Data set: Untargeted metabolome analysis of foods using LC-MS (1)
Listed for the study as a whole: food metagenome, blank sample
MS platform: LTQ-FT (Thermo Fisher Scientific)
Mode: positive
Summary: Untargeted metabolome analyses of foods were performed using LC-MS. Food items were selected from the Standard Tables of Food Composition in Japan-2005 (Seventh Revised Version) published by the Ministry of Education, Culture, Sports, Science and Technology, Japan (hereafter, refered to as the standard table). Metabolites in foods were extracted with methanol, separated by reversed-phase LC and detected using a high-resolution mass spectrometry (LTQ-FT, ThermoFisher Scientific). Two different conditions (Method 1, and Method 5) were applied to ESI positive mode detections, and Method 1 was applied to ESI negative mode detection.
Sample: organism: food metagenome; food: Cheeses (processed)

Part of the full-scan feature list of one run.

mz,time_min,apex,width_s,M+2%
1113.575,52.63,7.1e5,17,-
1103.626,52.63,6.3e5,25,-
1118.863,52.63,3.7e5,25,-
1484.470,52.66,1.3e6,17,-
1114.037,52.66,1.1e6,21,-
891.484,52.66,1.1e6,15,-
1113.786,52.66,9.4e5,19,-
891.684,52.66,9.0e5,15,-
1114.539,52.66,6.8e5,19,-
891.886,52.66,6.3e5,15,-
892.085,52.66,3.3e5,15,-
1113.536,52.66,2.9e5,21,-
1113.991,52.66,2.3e5,23,-
891.284,52.69,8.3e5,17,-
1265.697,52.69,7.7e5,23,-
1118.361,52.69,6.2e5,25,-
891.083,52.69,3.3e5,17,-
1265.029,52.69,2.8e5,19,-
1119.114,52.69,2.4e5,25,-
1120.604,52.69,2.3e5,26,-
1104.126,52.72,2.7e5,25,-
690.525,52.72,2.5e5,17,-
613.800,52.72,2.3e5,23,-
1266.032,52.76,5.7e5,19,-
927.768,52.76,3.4e5,17,-
949.275,52.76,3.0e5,19,-
613.807,52.76,2.6e5,19,-
1265.363,52.79,6.9e5,17,-
1110.134,52.79,5.1e5,32,-
927.517,52.79,2.3e5,19,-
1101.556,52.82,3.8e5,27,-
912.990,52.86,4.5e5,13,-
1101.839,52.89,6.0e5,15,-
1066.633,53.01,1.1e6,12,16
533.819,53.01,7.3e5,14,-
1052.549,53.01,5.5e5,14,18
997.536,53.01,2.7e5,17,-
1358.388,53.04,2.5e5,13,-
526.777,53.04,2.2e5,12,-
1110.114,53.16,9.0e5,18,-
